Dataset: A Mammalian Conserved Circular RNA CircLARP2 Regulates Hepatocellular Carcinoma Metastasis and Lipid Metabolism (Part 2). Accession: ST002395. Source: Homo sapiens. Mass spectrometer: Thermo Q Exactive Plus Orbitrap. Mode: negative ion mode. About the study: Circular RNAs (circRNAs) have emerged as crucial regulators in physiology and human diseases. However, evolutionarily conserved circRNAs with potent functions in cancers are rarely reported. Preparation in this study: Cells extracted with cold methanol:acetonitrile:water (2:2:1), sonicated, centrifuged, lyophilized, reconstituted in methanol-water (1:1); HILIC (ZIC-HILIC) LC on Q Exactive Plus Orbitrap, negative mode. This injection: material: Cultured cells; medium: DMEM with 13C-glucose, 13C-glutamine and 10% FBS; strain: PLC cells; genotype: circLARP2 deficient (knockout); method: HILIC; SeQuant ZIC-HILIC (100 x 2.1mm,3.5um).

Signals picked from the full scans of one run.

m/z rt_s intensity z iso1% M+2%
528.840 368 1.4e5 - - -
326.903 369 7.7e5 - - -
668.842 369 3.5e5 - - -
274.885 369 3.4e5 - - -
340.940 369 2.1e5 - - -
282.883 369 2.0e5 - - -
329.249 369 3.6e5 1 24 -
216.934 369 1.3e5 - - -
538.352 370 3.4e5 1 23 -
551.183 371 2.8e5 - - -
493.151 371 1.5e5 - - -
427.163 371 4.9e5 - - -
408.161 371 4.2e5 1 21 -
631.126 371 3.2e5 1 27 44
619.170 371 2.3e5 1 30 -
425.163 371 2.0e5 - - -
429.159 371 1.9e5 1 31 -
483.195 371 2.8e5 1 31 -
687.158 371 2.1e5 1 37 -
347.220 371 5.1e5 1 23 -
415.208 371 4.1e5 1 24 -
495.151 371 3.1e5 - - -
563.138 371 3.0e5 - - -
404.301 371 2.3e5 1 30 -
401.291 371 2.1e5 - - -
394.272 371 2.0e5 - - -
380.165 371 1.8e5 - - -
699.114 371 1.6e5 - - -
424.156 371 1.5e5 - - -
391.262 371 1.5e5 - - -
458.221 371 1.5e5 - - -
493.353 372 4.5e5 - - -
491.346 372 3.0e5 - - -
489.340 372 1.6e5 - - -
548.297 372 5.8e5 1 37 27
485.326 372 5.1e5 1 46 25
492.350 372 4.5e5 - - -
495.360 372 4.5e5 1 50 -
494.357 372 3.9e5 - - -
488.336 372 2.7e5 - - -
497.367 372 2.7e5 1 36 -
551.307 372 2.1e5 1 38 -
890.569 372 1.9e5 - - -
684.272 372 1.8e5 1 31 -
755.145 372 1.8e5 - - -
580.235 372 1.6e5 - - -
616.285 372 2.4e5 1 35 -
490.343 372 4.1e5 - - -
395.153 372 3.8e5 - - -
887.558 372 2.5e5 - - -
380.161 372 1.7e5 - - -
118.900 372 1.6e5 - - -
427.179 372 1.4e5 - - -
377.273 373 5.5e5 - - -
412.192 373 4.2e5 1 27 -
197.049 373 2.1e5 - - -
194.924 373 7.8e5 - - -
365.246 373 3.2e5 1 22 37
461.185 373 2.9e5 - - -
101.924 373 2.0e5 - - -
589.901 373 1.6e5 1 41 -
239.096 373 1.4e5 - - -
128.950 373 4.3e5 - - -
375.275 373 2.2e5 - - -
724.873 373 3.8e5 - - -
668.841 373 3.4e5 - - -
646.857 373 2.8e5 - - -
420.289 373 2.7e5 - - -
578.870 374 4.4e5 - - -
523.364 374 3.4e5 1 37 -
102.949 374 3.3e5 - - -
792.860 374 2.1e5 - - -
150.889 374 1.5e5 - - -
656.885 374 6.4e5 - - -
396.218 374 3.2e5 - - -
376.903 374 1.8e5 - - -
714.844 374 1.7e5 - - -
670.837 374 1.5e5 - - -
736.829 375 2.3e5 - - -
602.849 375 1.9e5 - - -
442.894 375 5.9e5 - - -
510.882 375 5.0e5 - - -
397.894 375 1.5e5 - - -
450.299 377 9.3e5 1 30 9
453.309 377 3.2e5 1 29 -
362.237 377 1.8e5 - - -
518.286 377 1.8e5 1 32 -
654.308 377 1.5e5 1 29 -
576.389 377 8.2e5 - - -
707.347 377 2.9e5 1 40 64
341.142 377 2.2e5 - - -
646.383 377 2.1e5 - - -
772.325 377 1.9e5 1 46 37
645.380 377 1.6e5 - - -
558.333 377 1.5e5 - - -
644.376 377 1.5e5 - - -
718.384 377 1.4e5 - - -
655.413 377 1.4e5 - - -
589.432 377 1.4e5 - - -
636.350 377 8.5e5 1 34 24
577.392 377 7.1e5 - - -
639.360 377 6.6e5 1 34 -
587.426 377 6.5e5 - - -
641.367 377 3.5e5 1 35 23
704.338 377 3.4e5 1 39 41
649.393 377 3.2e5 - - -
508.341 377 2.7e5 - - -
650.397 377 2.7e5 - - -
648.390 377 2.6e5 - - -
398.233 377 2.5e5 1 27 -
647.387 377 2.0e5 - - -
511.351 377 1.7e5 - - -
719.387 377 1.4e5 1 72 84
775.335 377 1.4e5 - - -
651.400 378 4.1e5 1 40 68
515.309 378 1.4e5 - - -
388.307 378 2.1e5 - - -
433.332 379 1.4e5 1 33 -
668.842 379 3.5e5 - - -
481.332 379 1.5e5 - - -
574.299 379 1.4e5 - - -
480.346 380 3.4e5 1 22 -
455.211 380 2.7e5 - - -
313.221 380 2.2e5 - - -
458.221 380 1.9e5 - - -
521.914 380 2.3e5 1 27 -
724.873 380 4.7e5 1 17 -
221.155 380 3.6e5 - - -
646.858 380 2.4e5 - - -
792.861 380 2.2e5 - - -
602.849 380 2.1e5 - - -
897.591 380 1.9e5 - - -
580.867 380 1.6e5 - - -
658.812 380 1.6e5 - - -
804.817 380 1.5e5 - - -
397.275 380 1.4e5 - - -
578.870 380 3.8e5 - - -
599.395 381 6.0e5 1 26 29
596.385 381 2.8e5 - - -
597.388 381 4.2e5 1 49 -
594.378 381 3.7e5 1 30 -
714.845 381 1.5e5 - - -
396.218 381 5.2e5 1 27 -
119.907 382 1.6e5 - - -
397.236 382 2.7e5 1 35 -
626.318 382 1.4e5 - - -
499.373 382 7.0e5 1 15 23
148.061 382 6.7e5 - - -
558.330 382 4.1e5 - - -
554.317 382 2.6e5 1 56 -
283.264 382 2.2e5 - - -
557.327 382 2.0e5 - - -
631.335 382 1.6e5 1 56 -
580.235 383 5.9e5 1 46 38
553.314 383 4.4e5 - - -
561.340 383 4.1e5 - - -
560.337 383 3.9e5 - - -
559.334 383 3.4e5 - - -
562.344 383 3.3e5 - - -
583.244 383 2.5e5 1 48 -
629.328 383 2.0e5 - - -
634.243 383 2.0e5 1 48 -
630.331 383 1.5e5 - - -
551.307 383 8.9e5 1 47 -
684.272 383 6.4e5 1 27 29
337.205 383 5.6e5 - - -
563.347 383 3.7e5 1 56 -
619.294 383 3.6e5 1 45 -
752.260 383 3.1e5 1 38 32
820.247 383 2.6e5 1 44 -
565.354 383 2.6e5 1 32 -
556.324 383 2.3e5 - - -
621.301 383 2.3e5 1 57 -
538.268 383 2.1e5 - - -
628.325 383 1.7e5 - - -
755.270 383 1.7e5 - - -
702.230 383 1.6e5 1 48 -
687.282 383 1.9e5 1 53 93
367.158 383 1.7e5 - - -
279.233 383 1.6e5 - - -
471.333 383 1.4e5 - - -
305.248 385 4.9e5 1 17 -
299.259 385 4.6e5 - - -
309.293 385 2.1e5 - - -
355.264 385 1.7e5 - - -
901.605 385 1.3e5 - - -
311.299 385 2.5e5 - - -
242.176 385 1.8e5 - - -
313.306 385 1.8e5 - - -
511.342 386 2.6e5 - - -
508.331 386 2.1e5 - - -
506.325 386 5.3e5 1 30 -
410.860 386 3.0e5 - - -
509.335 386 2.8e5 - - -
282.883 386 1.9e5 - - -
590.825 386 1.7e5 - - -
420.853 386 1.5e5 - - -
318.875 387 2.9e5 - - -
266.919 387 7.0e5 1 13 -
407.187 387 4.5e5 - - -
170.944 387 2.6e5 - - -
602.849 387 2.2e5 1 21 -
158.978 387 2.0e5 - - -
353.927 387 1.5e5 - - -
335.907 388 1.7e5 - - -
466.873 389 3.1e5 - - -
475.175 389 1.8e5 - - -
736.829 389 2.4e5 - - -
185.911 389 1.8e5 - - -
374.906 390 6.2e5 - - -
386.862 390 4.7e5 - - -
510.882 390 5.3e5 - - -
482.837 390 3.2e5 - - -
714.845 390 2.4e5 - - -
512.879 390 1.7e5 - - -
634.888 390 1.5e5 - - -
442.894 390 5.5e5 - - -
534.861 390 2.4e5 - - -
460.853 390 1.8e5 - - -
444.891 390 2.0e5 - - -
308.916 391 4.2e5 - - -
188.903 391 3.5e5 - - -
324.877 391 2.5e5 - - -
456.240 391 2.1e5 - - -
488.840 391 1.7e5 - - -
104.954 391 2.4e5 - - -
597.305 391 1.8e5 1 34 -
596.828 391 1.6e5 - - -
240.929 392 3.2e5 - - -
296.890 392 1.8e5 - - -
546.835 392 1.4e5 - - -
454.849 392 1.7e5 - - -
220.846 392 1.7e5 - - -
333.938 392 1.7e5 - - -
724.873 392 4.7e5 1 15 -
485.348 392 4.1e5 1 28 -
317.951 392 3.7e5 - - -
646.857 392 2.9e5 - - -
414.850 392 2.9e5 - - -
199.931 392 2.5e5 - - -
340.940 392 2.1e5 - - -
168.921 392 1.7e5 - - -
860.848 392 1.6e5 - - -
532.866 392 6.5e5 1 12 -
600.854 392 5.7e5 - - -
606.856 392 4.3e5 - - -
342.872 392 4.2e5 - - -
249.964 392 4.0e5 - - -
430.925 392 3.9e5 1 21 -
389.256 392 2.6e5 - - -
376.903 392 2.2e5 - - -
742.831 392 2.0e5 - - -
886.554 392 1.7e5 - - -
250.964 392 1.6e5 - - -
656.885 393 9.0e5 - - -
464.878 393 8.2e5 - - -
226.963 393 8.1e5 - - -
538.869 393 6.2e5 - - -
102.957 393 6.1e5 - - -
362.938 393 4.2e5 - - -
668.841 393 4.0e5 1 18 45
223.841 393 3.4e5 - - -
388.858 393 2.9e5 - - -
392.865 393 2.8e5 - - -
215.921 393 2.5e5 - - -
566.900 393 2.0e5 - - -
530.865 393 2.0e5 - - -
478.847 393 2.0e5 - - -
528.840 393 1.7e5 - - -
804.817 393 1.7e5 - - -
278.875 393 1.7e5 - - -
352.828 393 1.6e5 - - -
484.832 393 1.5e5 - - -
129.976 393 3.2e5 - - -
118.927 393 2.7e5 - - -
674.843 393 2.6e5 - - -
113.989 393 2.6e5 - - -
620.354 395 2.8e5 - - -
555.377 395 2.3e5 - - -
688.342 395 1.5e5 - - -
318.952 395 1.4e5 - - -
600.315 396 3.9e5 1 28 -
897.591 396 1.7e5 - - -
183.856 396 1.6e5 - - -
861.549 396 1.5e5 1 46 -
889.565 396 1.4e5 - - -
499.364 396 4.9e5 1 34 -
511.364 396 3.6e5 1 29 -
449.219 397 1.9e5 - - -
578.870 397 4.3e5 - - -
782.832 397 1.6e5 - - -
618.812 397 1.5e5 - - -
792.860 398 3.2e5 1 18 -
498.913 398 2.7e5 1 23 -
521.913 398 2.5e5 - - -
550.825 398 2.0e5 - - -
598.853 398 1.9e5 - - -
470.881 398 6.6e5 1 20 -
385.939 398 2.5e5 - - -
294.950 398 2.4e5 - - -
420.896 398 1.4e5 - - -
331.264 399 5.8e5 1 28 19
340.285 399 4.9e5 1 27 -
350.319 399 1.7e5 - - -
352.326 400 1.7e5 - - -
342.292 400 2.1e5 - - -
354.333 400 1.6e5 - - -
480.368 401 1.7e5 - - -
736.265 401 1.5e5 - - -
600.290 401 5.8e5 1 30 10
475.351 401 4.6e5 - - -
535.312 401 4.2e5 1 22 -
564.240 401 3.3e5 1 35 -
668.277 401 2.7e5 1 32 -
473.345 401 2.4e5 - - -
474.348 401 2.0e5 - - -
603.300 401 1.6e5 - - -
537.319 401 1.5e5 - - -
477.358 401 6.5e5 1 39 -
481.371 401 4.6e5 1 25 -
476.355 401 2.4e5 - - -
483.378 401 1.8e5 - - -
545.346 401 1.4e5 1 44 -
469.331 401 8.3e5 1 26 15
479.364 401 6.2e5 - - -
567.351 402 3.2e5 1 26 -
384.352 402 2.1e5 - - -
117.919 402 5.3e5 - - -
374.318 402 2.1e5 - - -
386.359 402 1.9e5 - - -
380.339 402 1.4e5 - - -
372.312 402 5.6e5 1 31 -
128.950 402 5.3e5 - - -
118.927 402 4.4e5 - - -
362.283 402 2.8e5 - - -
382.345 402 2.1e5 - - -
442.166 402 1.9e5 1 37 -
126.930 402 1.9e5 - - -
606.436 402 1.9e5 - - -
354.150 402 1.7e5 - - -
367.198 403 9.1e5 1 14 -
114.934 403 8.9e5 - - -
363.185 403 8.8e5 1 23 -
403.163 403 8.8e5 - - -
160.935 403 8.7e5 - - -
459.195 403 8.6e5 1 24 -
263.260 403 8.0e5 1 22 -
134.894 403 7.8e5 - - -
527.182 403 7.4e5 1 26 -
400.155 403 7.3e5 1 37 -
117.919 403 6.4e5 - - -
610.390 403 6.1e5 1 41 18
594.395 403 5.8e5 1 46 -
374.132 403 5.0e5 1 23 28
132.923 403 4.9e5 - - -
369.205 403 4.5e5 - - -
361.178 403 4.3e5 1 26 -
269.280 403 4.3e5 - - -
557.392 403 4.1e5 1 35 -
554.382 403 4.0e5 1 39 12
353.163 403 3.9e5 - - -
261.253 403 3.6e5 - - -
113.926 403 3.6e5 - - -
405.159 403 3.5e5 1 27 -
160.974 403 3.1e5 - - -
159.939 403 2.8e5 - - -
333.254 403 2.7e5 - - -
569.433 403 2.4e5 1 40 -
613.398 403 2.4e5 1 51 39
559.400 403 2.4e5 1 38 -
331.247 403 2.3e5 - - -
335.260 403 2.3e5 - - -
359.172 403 2.2e5 - - -
567.426 403 2.2e5 - - -
195.033 403 2.1e5 - - -
604.429 403 2.0e5 - - -
118.899 403 1.8e5 - - -
114.949 403 1.8e5 - - -
401.241 403 1.8e5 - - -
620.424 403 1.8e5 1 54 107
403.248 403 1.8e5 - - -
142.925 403 1.7e5 - - -
412.195 403 1.6e5 - - -
565.419 403 1.6e5 1 59 -
669.430 403 1.6e5 - - -
239.096 403 1.6e5 - - -
571.440 403 1.6e5 - - -
383.193 403 1.5e5 - - -
259.246 403 1.5e5 - - -
411.190 403 1.4e5 - - -
174.951 403 1.4e5 - - -
197.049 403 2.7e5 - - -
136.891 403 2.1e5 - - -
404.167 403 1.6e5 - - -
132.942 404 3.0e5 - - -
230.869 404 1.8e5 - - -
391.288 404 1.6e5 - - -
258.901 404 1.6e5 - - -
160.979 404 1.3e5 - - -
299.259 404 4.4e5 1 19 -
